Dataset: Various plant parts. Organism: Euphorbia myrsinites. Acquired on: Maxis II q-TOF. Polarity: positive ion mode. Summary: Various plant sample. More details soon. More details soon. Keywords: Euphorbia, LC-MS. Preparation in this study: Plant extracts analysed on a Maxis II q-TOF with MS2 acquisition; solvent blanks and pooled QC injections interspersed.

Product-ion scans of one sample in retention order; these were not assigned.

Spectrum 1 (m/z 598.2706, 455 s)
107.0487 = 0.07
147.0461 = 0.32
157.0998 = 0.06
161.0919 = 0.05
173.0948 = 0.16
193.1028 = 0.06
195.1190 = 0.07
215.1422 = 0.06
225.1248 = 0.07
237.1675 = 0.06
251.1417 = 0.13
263.1389 = 0.17
264.1451 = 0.13
265.1571 = 0.15
267.1744 = 0.07
281.1505 = 0.09
293.1522 = 0.17
294.1589 = 0.09
295.1639 = 0.10
296.1565 = 0.08
311.1581 = 0.06
314.1747 = 0.07
376.1738 = 0.05
477.2265 = 0.13
478.2315 = 0.15
537.2478 = 0.75
538.2542 = 0.26
598.2667 = 1.00

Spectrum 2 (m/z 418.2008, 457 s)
107.0792 = 0.49
111.0798 = 0.46
128.1106 = 0.59
132.9090 = 0.59
133.0832 = 0.68
137.1313 = 0.59
145.0981 = 0.87
159.1109 = 0.98
161.1304 = 0.55
165.1231 = 0.64
173.1274 = 0.50
175.1526 = 0.50
179.1344 = 0.45
195.1370 = 0.66
203.2051 = 0.55
211.1159 = 0.48
213.1658 = 0.45
237.1669 = 0.45
295.1572 = 1.00
301.1828 = 0.46
381.2722 = 0.59
383.3254 = 0.55
384.2860 = 0.57
399.2784 = 0.59
399.3119 = 0.78
401.3013 = 0.74
401.3477 = 0.52
405.7338 = 0.64

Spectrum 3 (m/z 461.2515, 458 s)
165.0921 = 0.21
175.1131 = 0.13
181.1021 = 0.13
193.1079 = 0.11
207.1123 = 0.10
211.1118 = 0.12
223.1441 = 0.11
241.1576 = 0.14
253.1230 = 0.20
253.1572 = 0.20
265.1555 = 0.20
267.1715 = 1.00
268.1753 = 0.09
269.1571 = 0.10
277.1551 = 0.22
283.1656 = 0.27
285.1836 = 0.47
295.1693 = 0.87
303.1921 = 0.10
313.1806 = 0.88
331.1927 = 0.24
355.2240 = 0.09
383.2174 = 0.21
401.2328 = 0.23
443.2426 = 0.64
443.3308 = 0.11
443.3584 = 0.12
461.2476 = 0.09

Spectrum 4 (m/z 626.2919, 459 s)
105.0332 = 0.17
131.0804 = 0.05
173.0956 = 0.11
175.1105 = 0.06
189.0912 = 0.05
207.1106 = 0.05
221.1324 = 0.06
223.1451 = 0.08
225.1308 = 0.06
235.1422 = 0.09
237.1672 = 0.07
245.1347 = 0.05
247.1446 = 0.14
251.1438 = 0.14
263.1415 = 0.33
264.1494 = 0.06
265.1597 = 0.44
275.1448 = 0.08
281.1488 = 0.11
283.1690 = 0.13
293.1524 = 1.00
294.1546 = 0.05
311.1584 = 0.23
353.1761 = 0.21
367.1867 = 0.13
415.1878 = 0.18
475.2160 = 0.10
549.2499 = 0.06

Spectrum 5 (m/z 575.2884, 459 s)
131.0850 = 0.04
173.0957 = 0.12
181.1001 = 0.05
221.1319 = 0.11
223.1115 = 0.07
223.1483 = 0.13
233.1311 = 0.06
235.1480 = 0.18
237.1620 = 0.04
247.1477 = 0.13
251.1426 = 0.21
253.1580 = 0.04
263.1432 = 0.41
264.1467 = 0.05
265.1588 = 0.40
266.1628 = 0.06
275.1428 = 0.11
281.1532 = 0.11
283.1693 = 0.16
293.1546 = 1.00
294.1567 = 0.11
311.1639 = 0.26
325.1794 = 0.05
353.1752 = 0.19
367.1903 = 0.15
381.2047 = 0.09
427.2128 = 0.07
515.2646 = 0.05

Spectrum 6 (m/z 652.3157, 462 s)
124.0399 = 0.35
131.0852 = 0.04
173.0966 = 0.10
221.1328 = 0.11
223.1480 = 0.11
233.1330 = 0.05
235.1483 = 0.21
247.1481 = 0.11
251.1430 = 0.15
263.1436 = 0.49
264.1475 = 0.06
265.1594 = 0.37
275.1430 = 0.12
281.1544 = 0.11
283.1693 = 0.09
293.1555 = 1.00
294.1571 = 0.11
311.1653 = 0.23
351.1954 = 0.06
381.2075 = 0.24
416.1868 = 0.25
434.1971 = 0.09
441.2281 = 0.06
504.2397 = 0.07
522.2503 = 0.07
529.2817 = 0.05
592.2912 = 0.07
652.3126 = 0.20

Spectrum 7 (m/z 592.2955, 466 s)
173.0973 = 0.11
221.1310 = 0.16
223.1123 = 0.11
223.1420 = 0.12
235.1469 = 0.12
245.1332 = 0.09
247.1487 = 0.12
251.1409 = 0.15
253.1598 = 0.07
263.1436 = 0.38
265.1587 = 0.28
275.1423 = 0.08
281.1542 = 0.13
283.1693 = 0.12
293.1533 = 1.00
294.1564 = 0.17
295.1684 = 0.07
296.1715 = 0.14
311.1628 = 0.26
313.1790 = 0.49
314.1845 = 0.74
315.1868 = 0.20
337.1791 = 0.08
353.1735 = 0.32
367.1902 = 0.17
381.2083 = 0.17
427.2000 = 0.08
515.2645 = 0.16

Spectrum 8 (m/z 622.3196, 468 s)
143.0878 = 0.08
173.0955 = 0.14
193.1013 = 0.06
207.1189 = 0.08
219.1171 = 0.09
233.1328 = 0.16
235.1480 = 0.29
247.1486 = 0.23
249.1620 = 0.24
253.1578 = 0.12
259.1454 = 0.11
265.1590 = 0.32
267.1744 = 0.08
277.1583 = 1.00
278.1598 = 0.09
295.1679 = 0.54
307.1685 = 0.26
313.1781 = 0.08
321.1880 = 0.07
337.1802 = 0.26
338.1821 = 0.09
351.1964 = 0.11
369.2036 = 0.07
381.2055 = 0.07
411.2148 = 0.14
471.2361 = 0.08
485.2602 = 0.07
545.2733 = 0.25

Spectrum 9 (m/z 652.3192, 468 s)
124.0400 = 0.29
173.0965 = 0.08
221.1329 = 0.08
223.1485 = 0.08
233.1322 = 0.04
235.1486 = 0.18
247.1483 = 0.09
251.1433 = 0.12
253.1594 = 0.04
263.1443 = 0.46
264.1473 = 0.04
265.1595 = 0.31
275.1433 = 0.09
281.1539 = 0.09
283.1692 = 0.07
293.1562 = 1.00
294.1581 = 0.08
311.1648 = 0.19
351.1957 = 0.05
381.2074 = 0.20
388.1910 = 0.04
416.1873 = 0.20
434.1973 = 0.07
441.2284 = 0.05
504.2388 = 0.06
522.2510 = 0.06
592.2918 = 0.06
652.3135 = 0.13

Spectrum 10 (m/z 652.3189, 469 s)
124.0393 = 0.36
131.0843 = 0.04
173.0953 = 0.10
221.1319 = 0.10
223.1471 = 0.10
233.1310 = 0.05
235.1471 = 0.20
247.1472 = 0.11
251.1416 = 0.15
253.1571 = 0.04
263.1426 = 0.47
264.1466 = 0.05
265.1579 = 0.32
275.1417 = 0.09
281.1530 = 0.10
283.1679 = 0.09
293.1539 = 1.00
294.1561 = 0.08
311.1635 = 0.18
351.1932 = 0.05
381.2044 = 0.19
416.1842 = 0.18
434.1942 = 0.07
441.2241 = 0.05
504.2370 = 0.05
522.2466 = 0.05
592.2887 = 0.05
652.3098 = 0.11

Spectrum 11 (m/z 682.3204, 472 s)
124.0380 = 0.41
159.0792 = 0.09
173.0947 = 0.18
207.1155 = 0.12
209.1323 = 0.11
221.1294 = 0.09
233.1303 = 0.17
235.1466 = 0.34
237.1625 = 0.11
247.1472 = 0.44
249.1611 = 0.35
253.1565 = 0.08
259.1466 = 0.14
265.1569 = 0.57
277.1567 = 1.00
278.1602 = 0.12
295.1665 = 0.51
307.1658 = 0.62
335.1960 = 0.08
337.1764 = 0.18
365.2098 = 0.09
400.1875 = 0.15
418.2017 = 0.13
460.2085 = 0.08
506.2487 = 0.13
562.2735 = 0.09
580.2892 = 0.10
622.2949 = 0.11

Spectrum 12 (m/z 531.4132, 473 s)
123.0789 = 0.20
171.1183 = 0.08
175.0787 = 0.09
183.1166 = 0.13
191.1084 = 0.08
211.1147 = 0.06
221.1276 = 0.08
225.1216 = 0.16
227.1015 = 0.10
229.0834 = 0.07
237.1253 = 0.09
239.1399 = 0.09
239.1788 = 0.06
245.1502 = 0.17
249.1615 = 0.09
253.1249 = 0.09
253.1543 = 0.08
257.1137 = 0.06
267.1736 = 0.57
268.1795 = 0.26
277.1522 = 0.13
295.1678 = 1.00
296.1709 = 0.43
297.1800 = 0.08
313.1773 = 0.46
314.1810 = 0.18
355.1852 = 0.08
531.4122 = 0.69

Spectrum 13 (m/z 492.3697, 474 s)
109.1015 = 0.07
145.0975 = 0.05
147.1144 = 0.05
149.1300 = 0.05
159.1176 = 0.05
161.1340 = 0.05
187.1476 = 0.08
199.1458 = 0.05
201.1639 = 0.07
205.1592 = 0.08
213.1624 = 0.04
217.1571 = 0.05
221.1536 = 0.05
231.1714 = 0.05
235.1681 = 0.04
343.2599 = 0.05
343.3017 = 0.10
371.2940 = 0.10
391.2961 = 0.05
409.3144 = 0.06
423.3623 = 0.07
439.3203 = 0.05
440.3609 = 0.07
441.3750 = 0.11
457.3374 = 0.10
457.3510 = 0.10
474.3688 = 0.04
492.3676 = 1.00

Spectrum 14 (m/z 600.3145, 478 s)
161.0589 = 0.23
193.0850 = 0.83
194.0890 = 0.06
217.0845 = 0.05
339.1225 = 0.06
399.1418 = 0.05
477.2586 = 0.17
505.2560 = 0.10
537.2820 = 1.00
538.2866 = 0.19

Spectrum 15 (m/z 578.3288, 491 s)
157.0978 = 0.04
195.1146 = 0.06
209.1294 = 0.06
211.1119 = 0.12
219.1140 = 0.04
223.1117 = 0.09
237.1207 = 0.08
237.1622 = 0.04
241.1193 = 0.05
251.1787 = 0.34
252.1814 = 0.04
253.1470 = 0.05
265.1557 = 0.06
267.1723 = 0.07
269.1859 = 0.13
279.1718 = 1.00
280.1745 = 0.08
293.1520 = 0.12
295.1646 = 0.10
297.1829 = 0.54
298.1874 = 0.06
313.1813 = 0.09
339.1922 = 0.10
367.2248 = 0.06
427.2473 = 0.04
487.2684 = 0.25
488.2695 = 0.05
501.2811 = 0.06

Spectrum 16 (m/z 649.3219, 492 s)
149.0994 = 0.05
173.0944 = 0.23
175.1119 = 1.00
176.1140 = 0.08
181.0997 = 0.05
221.1272 = 0.04
223.1096 = 0.05
225.1302 = 0.04
235.1455 = 0.05
245.1514 = 0.57
246.1593 = 0.08
247.1480 = 0.04
251.1451 = 0.14
263.1408 = 0.11
265.1543 = 0.22
269.1485 = 0.04
275.1469 = 0.04
281.1481 = 0.04
283.1692 = 0.10
293.1519 = 0.37
311.1630 = 0.24
353.2063 = 0.06
381.2057 = 0.28
399.2154 = 0.12
441.2250 = 0.08
469.2552 = 0.21
529.2762 = 0.08
530.2769 = 0.04

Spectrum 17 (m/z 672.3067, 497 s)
71.0502 = 0.05
197.0937 = 0.07
223.1410 = 0.06
247.1372 = 0.06
263.1425 = 0.04
269.1581 = 0.04
293.1521 = 0.10
295.1613 = 0.04
311.1649 = 0.10
313.1779 = 0.04
315.1411 = 0.04
325.1516 = 0.06
375.1524 = 0.05
381.2057 = 0.05
491.2358 = 0.22
492.2354 = 0.12
501.2453 = 0.06
523.2205 = 0.07
551.2627 = 0.83
551.3276 = 0.05
552.2643 = 0.41
552.3294 = 0.06
553.2630 = 0.05
611.2804 = 1.00
611.3586 = 0.06
612.2846 = 0.61
613.2797 = 0.06
672.3038 = 0.89

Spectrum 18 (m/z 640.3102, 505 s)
131.0835 = 0.07
173.0924 = 0.08
217.1253 = 0.11
221.1352 = 0.12
223.1152 = 0.07
223.1480 = 0.07
235.1472 = 0.15
237.1597 = 0.07
245.1281 = 0.07
247.1482 = 0.13
251.1431 = 0.06
263.1443 = 0.30
265.1604 = 0.42
266.1595 = 0.05
275.1404 = 0.13
281.1510 = 0.15
283.1678 = 0.26
293.1543 = 1.00
294.1558 = 0.19
311.1656 = 0.35
312.1696 = 0.08
313.1800 = 0.05
337.1684 = 0.06
367.1907 = 0.44
415.1937 = 0.12
427.2154 = 0.09
489.2260 = 0.12
501.2497 = 0.13

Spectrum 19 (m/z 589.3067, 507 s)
131.0826 = 0.04
173.0922 = 0.10
181.0976 = 0.04
219.1116 = 0.04
221.1275 = 0.10
223.1077 = 0.06
223.1434 = 0.12
233.1277 = 0.04
235.1431 = 0.16
237.1587 = 0.04
245.1280 = 0.04
247.1431 = 0.11
251.1378 = 0.18
253.1538 = 0.04
263.1382 = 0.45
264.1411 = 0.04
265.1541 = 0.37
266.1571 = 0.04
275.1375 = 0.10
281.1483 = 0.11
283.1639 = 0.13
293.1496 = 1.00
294.1509 = 0.08
311.1586 = 0.23
353.1681 = 0.16
381.1991 = 0.18
441.2181 = 0.06
529.2694 = 0.04

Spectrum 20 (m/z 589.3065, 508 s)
131.0842 = 0.04
173.0951 = 0.11
181.0992 = 0.04
219.1144 = 0.04
221.1306 = 0.09
223.1104 = 0.06
223.1459 = 0.12
233.1299 = 0.05
235.1468 = 0.16
245.1308 = 0.04
247.1460 = 0.11
251.1409 = 0.19
253.1561 = 0.04
263.1416 = 0.43
264.1432 = 0.04
265.1572 = 0.37
266.1598 = 0.04
275.1405 = 0.10
281.1509 = 0.10
283.1666 = 0.12
293.1527 = 1.00
294.1551 = 0.08
311.1625 = 0.24
325.1759 = 0.04
353.1717 = 0.14
381.2041 = 0.18
441.2237 = 0.06
529.2733 = 0.04

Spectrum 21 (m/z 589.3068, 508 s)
173.0944 = 0.11
181.0992 = 0.05
221.1305 = 0.10
223.1099 = 0.06
223.1464 = 0.12
233.1300 = 0.06
235.1465 = 0.17
237.1612 = 0.04
245.1315 = 0.04
247.1461 = 0.11
249.1251 = 0.04
251.1411 = 0.19
253.1558 = 0.04
263.1416 = 0.49
264.1445 = 0.05
265.1570 = 0.43
266.1599 = 0.04
275.1409 = 0.10
281.1511 = 0.11
283.1670 = 0.15
293.1530 = 1.00
294.1540 = 0.09
311.1621 = 0.30
351.1930 = 0.04
353.1724 = 0.21
381.2046 = 0.28
441.2234 = 0.09
529.2756 = 0.06

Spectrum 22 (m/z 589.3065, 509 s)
131.0848 = 0.04
173.0954 = 0.10
219.1153 = 0.04
221.1317 = 0.10
223.1111 = 0.06
223.1472 = 0.11
233.1315 = 0.05
235.1473 = 0.16
237.1628 = 0.04
247.1472 = 0.11
251.1423 = 0.19
253.1569 = 0.04
263.1429 = 0.48
264.1456 = 0.05
265.1584 = 0.41
266.1609 = 0.04
275.1421 = 0.10
281.1526 = 0.11
283.1683 = 0.14
293.1545 = 1.00
294.1562 = 0.09
311.1634 = 0.28
325.1782 = 0.04
351.1935 = 0.04
353.1736 = 0.19
381.2054 = 0.26
441.2257 = 0.08
529.2765 = 0.06

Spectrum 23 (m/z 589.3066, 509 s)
173.0957 = 0.12
181.0997 = 0.04
221.1315 = 0.10
223.1108 = 0.07
223.1472 = 0.12
233.1312 = 0.05
235.1471 = 0.16
237.1623 = 0.04
245.1330 = 0.04
247.1469 = 0.12
249.1263 = 0.04
251.1422 = 0.19
253.1579 = 0.04
263.1427 = 0.48
264.1458 = 0.05
265.1583 = 0.43
266.1613 = 0.04
275.1414 = 0.11
281.1529 = 0.11
283.1683 = 0.15
293.1546 = 1.00
294.1567 = 0.09
311.1637 = 0.31
325.1790 = 0.04
353.1740 = 0.21
381.2058 = 0.27
441.2252 = 0.09
529.2783 = 0.06

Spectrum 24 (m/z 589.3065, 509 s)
131.0858 = 0.05
173.0965 = 0.11
181.1016 = 0.04
221.1328 = 0.10
223.1118 = 0.07
223.1485 = 0.13
233.1329 = 0.05
235.1487 = 0.17
237.1636 = 0.04
245.1344 = 0.04
247.1483 = 0.11
249.1271 = 0.04
251.1437 = 0.20
263.1446 = 0.50
264.1472 = 0.05
265.1600 = 0.44
266.1629 = 0.04
275.1439 = 0.11
281.1541 = 0.11
283.1696 = 0.14
293.1560 = 1.00
294.1571 = 0.10
311.1656 = 0.30
351.1966 = 0.04
353.1765 = 0.20
381.2078 = 0.28
441.2292 = 0.08
529.2803 = 0.06

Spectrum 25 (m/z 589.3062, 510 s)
173.0967 = 0.10
219.1173 = 0.04
221.1335 = 0.09
223.1124 = 0.06
223.1488 = 0.11
233.1329 = 0.05
235.1490 = 0.16
245.1326 = 0.04
247.1489 = 0.12
249.1276 = 0.04
251.1443 = 0.19
253.1591 = 0.04
263.1444 = 0.47
264.1469 = 0.05
265.1599 = 0.42
266.1622 = 0.04
275.1444 = 0.11
281.1547 = 0.11
283.1700 = 0.14
293.1562 = 1.00
294.1578 = 0.09
311.1656 = 0.29
325.1805 = 0.04
351.1965 = 0.04
353.1771 = 0.20
381.2085 = 0.28
441.2285 = 0.08
529.2811 = 0.05

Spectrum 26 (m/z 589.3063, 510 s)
131.0862 = 0.04
173.0970 = 0.11
181.1014 = 0.04
219.1175 = 0.04
221.1332 = 0.10
223.1128 = 0.07
223.1486 = 0.12
233.1327 = 0.06
235.1492 = 0.17
237.1651 = 0.04
245.1355 = 0.04
247.1489 = 0.11
249.1280 = 0.04
251.1438 = 0.20
263.1447 = 0.48
264.1467 = 0.05
265.1604 = 0.44
266.1631 = 0.04
275.1433 = 0.11
281.1548 = 0.11
283.1706 = 0.15
293.1563 = 1.00
294.1585 = 0.09
311.1660 = 0.30
353.1772 = 0.21
381.2085 = 0.27
441.2291 = 0.09
529.2818 = 0.06

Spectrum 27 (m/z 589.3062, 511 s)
131.0858 = 0.04
173.0970 = 0.10
181.1009 = 0.04
219.1160 = 0.04
221.1330 = 0.10
223.1118 = 0.07
223.1486 = 0.12
233.1332 = 0.05
235.1490 = 0.16
237.1641 = 0.04
245.1329 = 0.04
247.1484 = 0.11
249.1273 = 0.04
251.1440 = 0.19
263.1441 = 0.43
264.1469 = 0.05
265.1601 = 0.35
275.1446 = 0.10
281.1544 = 0.10
283.1697 = 0.13
293.1561 = 1.00
294.1578 = 0.08
311.1660 = 0.23
325.1805 = 0.04
353.1762 = 0.15
381.2070 = 0.20
441.2291 = 0.07
529.2797 = 0.04

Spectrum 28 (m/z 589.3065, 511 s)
131.0857 = 0.04
173.0965 = 0.11
221.1328 = 0.11
223.1119 = 0.07
223.1487 = 0.13
233.1320 = 0.06
235.1481 = 0.17
237.1635 = 0.04
245.1333 = 0.04
247.1480 = 0.11
249.1275 = 0.04
251.1437 = 0.19
263.1441 = 0.46
264.1462 = 0.05
265.1596 = 0.43
266.1618 = 0.04
275.1436 = 0.11
281.1541 = 0.11
283.1693 = 0.15
293.1556 = 1.00
294.1578 = 0.09
311.1650 = 0.30
325.1786 = 0.04
351.1958 = 0.04
353.1758 = 0.20
381.2076 = 0.26
441.2295 = 0.09
529.2798 = 0.06

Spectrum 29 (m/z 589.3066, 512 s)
131.0851 = 0.05
173.0956 = 0.11
181.1001 = 0.04
219.1161 = 0.04
221.1321 = 0.10
223.1112 = 0.07
223.1478 = 0.12
233.1318 = 0.05
235.1484 = 0.17
237.1630 = 0.04
245.1319 = 0.04
247.1484 = 0.11
251.1431 = 0.18
253.1582 = 0.04
263.1433 = 0.42
264.1458 = 0.04
265.1587 = 0.37
266.1613 = 0.04
275.1433 = 0.11
281.1536 = 0.10
283.1689 = 0.14
293.1548 = 1.00
294.1563 = 0.08
311.1643 = 0.22
325.1799 = 0.04
353.1739 = 0.15
381.2062 = 0.19
441.2258 = 0.06

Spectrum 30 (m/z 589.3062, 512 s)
131.0852 = 0.04
173.0956 = 0.11
219.1154 = 0.04
221.1321 = 0.10
223.1114 = 0.07
223.1478 = 0.11
233.1321 = 0.06
235.1479 = 0.17
245.1321 = 0.04
247.1480 = 0.12
249.1255 = 0.04
251.1427 = 0.19
263.1432 = 0.46
264.1464 = 0.05
265.1588 = 0.43
266.1620 = 0.05
275.1423 = 0.11
281.1532 = 0.11
283.1690 = 0.15
293.1550 = 1.00
294.1564 = 0.09
311.1644 = 0.30
325.1783 = 0.04
351.1950 = 0.05
353.1743 = 0.20
381.2074 = 0.27
441.2276 = 0.09
529.2789 = 0.06
